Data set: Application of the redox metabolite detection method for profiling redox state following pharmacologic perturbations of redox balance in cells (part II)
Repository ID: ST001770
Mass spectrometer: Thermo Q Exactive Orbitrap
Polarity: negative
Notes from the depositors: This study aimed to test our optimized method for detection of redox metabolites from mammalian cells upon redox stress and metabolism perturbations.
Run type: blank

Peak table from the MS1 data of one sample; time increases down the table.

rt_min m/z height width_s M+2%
3.70 234.150 3.0e4 13 -
3.70 125.061 2.5e4 22 -
3.70 212.075 2.1e4 33 -
3.70 287.993 1.6e4 13 -
3.70 359.892 1.3e4 15 -
3.73 109.041 2.2e4 37 -
3.73 167.054 2.0e4 42 -
3.73 124.040 1.9e4 17 -
3.73 229.935 1.9e4 13 -
3.73 140.035 1.6e4 9 -
3.73 490.874 1.6e4 22 -
3.73 396.990 1.5e4 9 -
3.73 298.047 1.5e4 20 -
3.73 223.109 1.4e4 7 -
3.73 378.987 1.4e4 7 -
3.73 365.165 1.3e4 7 -
3.77 72.993 2.7e4 103 -
3.77 105.056 2.1e4 26 -
3.77 309.280 2.0e4 11 -
3.77 251.148 1.9e4 15 -
3.77 192.103 1.9e4 24 -
3.77 319.900 1.9e4 5 -
3.77 264.908 1.7e4 11 -
3.77 490.303 1.5e4 20 -
3.77 471.141 1.4e4 7 -
3.77 113.036 1.4e4 11 -
3.81 225.161 2.3e4 10 -
3.81 180.926 2.2e4 13 -
3.81 221.082 2.1e4 16 -
3.81 315.056 1.9e4 28 -
3.81 123.045 1.7e4 11 -
3.81 423.183 1.6e4 17 -
3.81 248.928 1.6e4 9 -
3.81 376.861 1.4e4 20 -
3.81 371.967 1.3e4 17 -
3.81 255.197 1.3e4 7 -
3.84 145.087 2.0e4 55 -
3.84 181.087 1.5e4 9 -
3.84 229.145 1.4e4 15 -
3.84 431.150 1.4e4 6 -
3.84 283.192 1.3e4 31 -
3.88 266.151 2.4e4 7 -
3.88 250.153 2.4e4 14 -
3.88 295.207 2.1e4 11 -
3.88 158.073 2.0e4 15 -
3.88 223.077 1.9e4 22 -
3.88 353.216 1.6e4 9 -
3.88 255.124 1.6e4 9 -
3.88 337.206 1.4e4 9 -
3.92 93.019 2.2e4 20 -
3.92 149.995 2.1e4 11 -
3.92 115.007 2.1e4 11 -
3.92 173.046 1.9e4 11 -
3.92 133.066 1.9e4 11 -
3.92 163.077 1.9e4 26 -
3.92 401.292 1.9e4 24 -
3.92 433.950 1.9e4 37 -
3.92 260.993 1.7e4 13 -
3.92 213.143 1.6e4 9 -
3.92 228.161 1.5e4 11 -
3.92 291.160 1.4e4 8 -
3.92 285.271 1.4e4 7 -
3.92 411.959 1.3e4 7 -
3.92 348.883 1.3e4 7 -
3.95 127.040 2.9e4 31 -
3.95 126.031 2.5e4 11 -
3.95 121.066 2.4e4 28 -
3.95 299.149 2.1e4 7 -
3.95 249.171 2.1e4 12 -
3.95 112.040 2.0e4 20 -
3.95 142.051 1.9e4 11 -
3.95 431.031 1.8e4 9 -
3.95 267.161 1.6e4 15 -
3.95 365.072 1.5e4 13 -
3.95 262.153 1.5e4 13 -
3.95 454.318 1.3e4 7 -
3.95 260.880 1.3e4 9 -
3.97 522.911 2.7e4 21 -
3.97 409.167 2.4e4 57 -
3.99 86.025 2.6e4 44 -
3.99 330.010 2.3e4 15 -
3.99 276.932 1.8e4 9 -
3.99 213.150 1.7e4 9 -
3.99 153.031 1.7e4 11 -
3.99 365.165 1.6e4 11 -
3.99 428.311 1.5e4 7 -
3.99 243.087 1.4e4 8 -
3.99 197.118 1.4e4 9 -
3.99 328.156 1.4e4 11 -
4.02 72.993 2.6e4 22 -
4.02 309.102 2.4e4 103 -
4.02 378.874 1.9e4 9 -
4.02 167.108 1.8e4 48 -
4.02 273.076 1.8e4 8 -
4.02 356.281 1.7e4 7 -
4.02 257.240 1.6e4 13 -
4.02 221.182 1.5e4 7 -
4.06 426.860 2.6e4 31 -
4.06 250.948 2.5e4 16 -
4.06 397.965 2.2e4 13 -
4.06 562.905 1.8e4 15 -
4.06 350.976 1.7e4 11 -
4.06 381.028 1.4e4 9 -
4.06 321.001 1.3e4 11 -
4.10 395.152 2.4e4 12 -
4.10 490.303 1.9e4 7 -
4.10 236.174 1.9e4 11 -
4.10 159.030 1.7e4 9 -
4.10 243.160 1.6e4 13 -
4.12 313.174 1.4e4 17 -
4.13 158.944 2.5e4 22 -
4.13 96.009 2.2e4 20 -
4.13 313.239 2.2e4 17 -
4.13 397.227 2.0e4 7 -
4.13 316.141 1.9e4 7 -
4.13 215.093 1.8e4 9 -
4.13 152.072 1.7e4 9 -
4.13 93.018 1.7e4 24 -
4.13 329.234 1.3e4 7 -
4.17 327.190 2.3e4 10 -
4.17 313.079 2.3e4 25 -
4.17 140.072 2.2e4 24 -
4.17 298.047 2.0e4 9 -
4.17 323.169 1.9e4 22 -
4.17 124.040 1.8e4 17 -
4.17 96.985 1.6e4 9 -
4.17 295.182 1.4e4 11 -
4.17 475.322 1.3e4 13 -
4.21 198.990 2.8e4 136 -
4.21 381.204 2.7e4 23 -
4.21 107.934 2.4e4 26 -
4.21 127.004 2.4e4 15 -
4.21 288.887 2.3e4 15 -
4.21 490.303 2.0e4 7 -
4.21 189.943 2.0e4 11 -
4.21 251.165 1.9e4 10 -
4.21 353.216 1.8e4 17 -
4.21 275.013 1.5e4 28 -
4.24 131.071 3.0e4 83 -
4.24 239.129 2.8e4 15 -
4.24 153.092 2.7e4 48 -
4.24 125.061 2.4e4 15 -
4.24 189.077 1.9e4 13 -
4.24 197.082 1.8e4 11 -
4.24 471.142 1.8e4 19 -
4.24 254.919 1.7e4 7 -
4.24 309.153 1.7e4 4 -
4.24 93.001 1.6e4 9 -
4.24 466.988 1.6e4 9 -
4.24 229.935 1.5e4 24 -
4.24 239.202 1.5e4 7 -
4.24 445.318 1.4e4 9 -
4.24 285.271 1.3e4 13 -
4.28 151.077 2.1e4 28 -
4.28 271.228 2.0e4 9 -
4.28 456.835 1.8e4 22 -
4.28 125.097 1.5e4 15 -
4.28 112.988 1.4e4 9 -
4.28 691.556 1.3e4 15 -
4.32 164.035 2.4e4 9 -
4.32 227.093 2.4e4 5 -
4.32 299.149 2.2e4 10 -
4.32 180.989 2.2e4 20 -
4.32 213.150 2.0e4 15 -
4.32 166.041 1.8e4 17 -
4.32 267.161 1.8e4 24 -
4.32 381.028 1.6e4 5 -
4.32 236.079 1.3e4 11 -
4.32 277.217 1.3e4 9 -
4.35 105.989 2.7e4 57 -
4.35 313.015 1.8e4 13 -
4.35 223.109 1.8e4 12 -
4.35 348.883 1.8e4 42 -
4.35 321.108 1.7e4 7 -
4.35 286.891 1.6e4 11 -
4.35 158.072 1.6e4 11 -
4.35 226.109 1.5e4 9 -
4.35 335.017 1.4e4 17 -
4.39 206.163 2.9e4 57 -
4.39 234.158 2.8e4 86 -
4.39 226.181 2.3e4 12 -
4.39 298.247 2.1e4 9 -
4.39 265.164 2.0e4 26 -
4.39 268.071 1.9e4 22 -
4.39 251.032 1.8e4 8 -
4.39 167.054 1.6e4 9 -
4.39 411.959 1.6e4 7 -
4.39 347.988 1.5e4 15 -
4.39 100.040 1.5e4 9 -
4.39 307.167 1.4e4 9 -
4.39 341.207 1.3e4 15 -
4.39 499.922 1.3e4 11 -
4.43 506.832 2.9e4 23 -
4.43 313.175 2.3e4 15 -
4.43 223.077 2.1e4 49 -
4.43 351.162 1.9e4 25 -
4.43 180.926 1.8e4 9 -
4.43 257.925 1.6e4 4 -
4.43 311.296 1.6e4 17 -
4.43 298.047 1.5e4 13 -
